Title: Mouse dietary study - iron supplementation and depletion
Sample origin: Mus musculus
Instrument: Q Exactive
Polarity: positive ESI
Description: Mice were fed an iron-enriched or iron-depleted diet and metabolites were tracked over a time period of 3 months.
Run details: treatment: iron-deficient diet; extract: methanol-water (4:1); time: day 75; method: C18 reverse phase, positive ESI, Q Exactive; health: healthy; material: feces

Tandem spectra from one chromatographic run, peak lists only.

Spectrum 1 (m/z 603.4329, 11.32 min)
<mz>77.9696 89.9696 91.9228 103.9849 116.9927 131.0081 159.0393 253.1182 267.1333 281.1484 323.1951 324.2039 325.2108 541.3240 585.4871 603.4334</mz>
<ab>7 2 2 4 8 5 2 2 33 2 3 44 3 2 9 100</ab>

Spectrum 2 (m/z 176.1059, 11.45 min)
<mz>82.0532 93.0453 94.0531 108.0686 134.0715 135.0792 176.1058</mz>
<ab>6 4 14 5 45 100 41</ab>

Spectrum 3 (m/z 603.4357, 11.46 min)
<mz>77.9695 89.9695 103.9850 116.9927 131.0082 145.0236 174.0627 187.0706 213.0859 253.1176 267.1332 281.1485 323.1957 324.2038 325.2112 603.4354</mz>
<ab>10 2 5 7 5 2 2 2 2 4 35 2 3 40 4 100</ab>

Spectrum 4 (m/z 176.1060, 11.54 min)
<mz>82.0532 93.0453 94.0531 108.0686 134.0715 135.0792 176.1058</mz>
<ab>6 4 15 4 45 100 40</ab>

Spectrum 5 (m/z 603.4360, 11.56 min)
<mz>77.9696 89.9695 103.9850 116.9928 131.0081 145.0239 174.0629 253.1180 267.1333 281.1488 323.1971 324.2039 325.2113 603.4360</mz>
<ab>9 2 6 8 5 3 2 4 39 3 4 44 3 100</ab>

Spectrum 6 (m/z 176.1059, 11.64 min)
<mz>82.0532 94.0531 108.0687 134.0715 135.0792 176.1058</mz>
<ab>6 14 4 43 100 41</ab>

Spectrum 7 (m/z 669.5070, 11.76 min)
<mz>91.9248 97.0266 156.0397 169.0475 183.0639 316.2375 319.1885 376.2587 601.4200 628.4379 669.5071</mz>
<ab>1 1 3 8 2 1 11 31 4 2 100</ab>

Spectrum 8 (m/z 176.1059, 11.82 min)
<mz>82.0532 93.0453 94.0531 108.0686 134.0715 135.0793 176.1059</mz>
<ab>5 4 15 5 45 100 40</ab>

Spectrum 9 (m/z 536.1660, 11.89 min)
<mz>91.0580 149.0450 167.0556 225.0431 239.0950 281.0509 283.0305 299.0619 344.9766 359.0286 415.0370 503.1078</mz>
<ab>10 15 27 5 8 12 7 100 16 9 12 4</ab>

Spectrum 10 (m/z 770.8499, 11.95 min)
<mz>90.9773 158.9643 226.9516 294.9395 362.9266 430.9142</mz>
<ab>38 54 100 5 25 12</ab>

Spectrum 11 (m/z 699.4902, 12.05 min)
<mz>101.1212 116.0087 120.0037 150.0141 286.2125 287.1959 312.2283 369.2497 373.2826 409.2460 427.2547 457.2666 501.3300 554.4449 669.4794 699.4892</mz>
<ab>3 4 17 3 11 14 8 4 4 4 66 3 3 5 74 100</ab>

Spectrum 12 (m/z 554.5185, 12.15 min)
<mz>95.0861 252.2687 264.2689 268.2642 282.2797 518.4957 536.5043</mz>
<ab>4 18 100 4 10 6 14</ab>

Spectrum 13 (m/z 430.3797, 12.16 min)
<mz>136.0886 163.1120 164.0834 165.0912 166.0945 205.1225 430.3806</mz>
<ab>5 4 43 100 9 14 90</ab>

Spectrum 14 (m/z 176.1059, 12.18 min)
<mz>82.0532 93.0453 94.0531 108.0686 134.0715 135.0793 176.1059</mz>
<ab>6 4 15 5 46 100 41</ab>

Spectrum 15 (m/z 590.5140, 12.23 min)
<mz>81.0705 83.0862 93.0706 95.0861 95.8837 109.1019 121.1020 123.1172 131.0864 135.1167 137.1335 173.1337 243.2107 279.2329 293.2477 316.1297 335.6945 573.4882 590.5124</mz>
<ab>17 2 4 21 2 8 6 5 2 2 3 4 3 11 3 3 2 6 100</ab>

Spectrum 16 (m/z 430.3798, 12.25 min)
<mz>136.0885 164.0834 165.0912 166.0945 205.1225 430.3806</mz>
<ab>5 40 90 7 12 100</ab>

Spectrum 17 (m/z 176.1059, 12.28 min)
<mz>82.0532 94.0531 108.0687 134.0715 135.0793 176.1059</mz>
<ab>5 13 4 42 100 41</ab>

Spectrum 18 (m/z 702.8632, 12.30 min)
<mz>90.9773 158.9644 226.9518 294.9388 362.9268 430.9139</mz>
<ab>42 56 100 6 18 6</ab>

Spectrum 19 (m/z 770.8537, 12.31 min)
<mz>90.9772 158.9642 226.9516 294.9391 362.9265 430.9135</mz>
<ab>37 47 100 5 23 11</ab>

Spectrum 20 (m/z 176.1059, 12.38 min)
<mz>82.0532 93.0453 94.0531 108.0687 134.0715 135.0793 176.1059</mz>
<ab>6 4 15 4 44 100 39</ab>

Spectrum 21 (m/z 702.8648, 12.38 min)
<mz>90.9773 158.9643 226.9517 294.9400 362.9268</mz>
<ab>42 49 100 6 18</ab>

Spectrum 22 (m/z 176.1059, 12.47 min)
<mz>82.0532 93.0453 94.0531 108.0687 134.0715 135.0793 176.1058</mz>
<ab>6 4 15 5 45 100 39</ab>

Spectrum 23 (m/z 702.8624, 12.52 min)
<mz>90.9772 158.9643 226.9516 294.9396 362.9266 430.9134</mz>
<ab>37 50 100 6 21 5</ab>

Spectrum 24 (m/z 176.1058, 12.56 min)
<mz>82.0532 94.0531 108.0686 134.0715 135.0793 176.1059</mz>
<ab>6 15 4 42 100 42</ab>

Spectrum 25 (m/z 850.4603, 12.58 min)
<mz>90.9772 158.9643 226.9516 578.5122</mz>
<ab>75 76 100 90</ab>

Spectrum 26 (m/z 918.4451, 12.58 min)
<mz>90.9772 158.9641 226.9516 578.5131</mz>
<ab>68 58 100 10</ab>

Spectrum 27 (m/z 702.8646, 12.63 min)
<mz>90.9772 158.9642 226.9516 294.9387 362.9256 430.9142</mz>
<ab>40 50 100 8 18 5</ab>

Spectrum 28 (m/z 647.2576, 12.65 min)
<mz>142.9387 164.9207 232.9081 579.5157</mz>
<ab>23 100 38 18</ab>

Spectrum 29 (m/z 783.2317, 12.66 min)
<mz>90.9773 142.9388 158.9642 164.9207 226.9516 232.9081 300.8959</mz>
<ab>11 13 8 100 6 64 12</ab>

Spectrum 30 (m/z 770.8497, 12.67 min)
<mz>90.9773 158.9642 226.9517 294.9395 362.9271 430.9158</mz>
<ab>38 53 100 5 26 10</ab>

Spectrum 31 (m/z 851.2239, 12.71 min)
<mz>90.9773 142.9388 158.9644 164.9207 226.9516 232.9080 300.8952 368.8832 647.2614</mz>
<ab>7 10 8 100 6 71 32 12 6</ab>

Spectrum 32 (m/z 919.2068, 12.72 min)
<mz>90.9772 142.9385 158.9640 164.9207 226.9512 232.9081 300.8957 368.8827 436.8700 647.2593</mz>
<ab>15 11 10 100 14 92 39 17 10 7</ab>

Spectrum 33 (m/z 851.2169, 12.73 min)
<mz>90.9773 142.9387 158.9642 164.9207 226.9515 232.9080 300.8956 368.8839 647.2567</mz>
<ab>9 12 5 100 6 81 31 11 9</ab>

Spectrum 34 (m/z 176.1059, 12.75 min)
<mz>82.0532 93.0453 94.0531 108.0687 134.0715 135.0793 176.1059</mz>
<ab>6 5 15 5 43 100 42</ab>

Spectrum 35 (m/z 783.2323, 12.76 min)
<mz>90.9773 142.9388 158.9645 164.9207 226.9518 232.9081 300.8952</mz>
<ab>7 16 6 100 4 63 12</ab>

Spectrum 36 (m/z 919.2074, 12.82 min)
<mz>90.9773 142.9389 158.9647 164.9207 226.9516 232.9080 300.8958 368.8831 436.8695 647.2547</mz>
<ab>11 10 10 100 11 82 34 17 10 7</ab>

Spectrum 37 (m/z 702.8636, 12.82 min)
<mz>90.9773 158.9643 226.9518 294.9389 362.9267 430.9141</mz>
<ab>35 46 100 6 19 6</ab>

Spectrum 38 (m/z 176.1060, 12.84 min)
<mz>82.0532 93.0453 94.0531 108.0687 134.0715 135.0793 176.1059</mz>
<ab>6 4 15 5 45 100 39</ab>

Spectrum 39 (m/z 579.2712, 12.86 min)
<mz>142.9388 164.9208</mz>
<ab>17 100</ab>

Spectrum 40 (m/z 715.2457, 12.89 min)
<mz>142.9388 164.9207 232.9082 300.8956</mz>
<ab>15 100 54 8</ab>
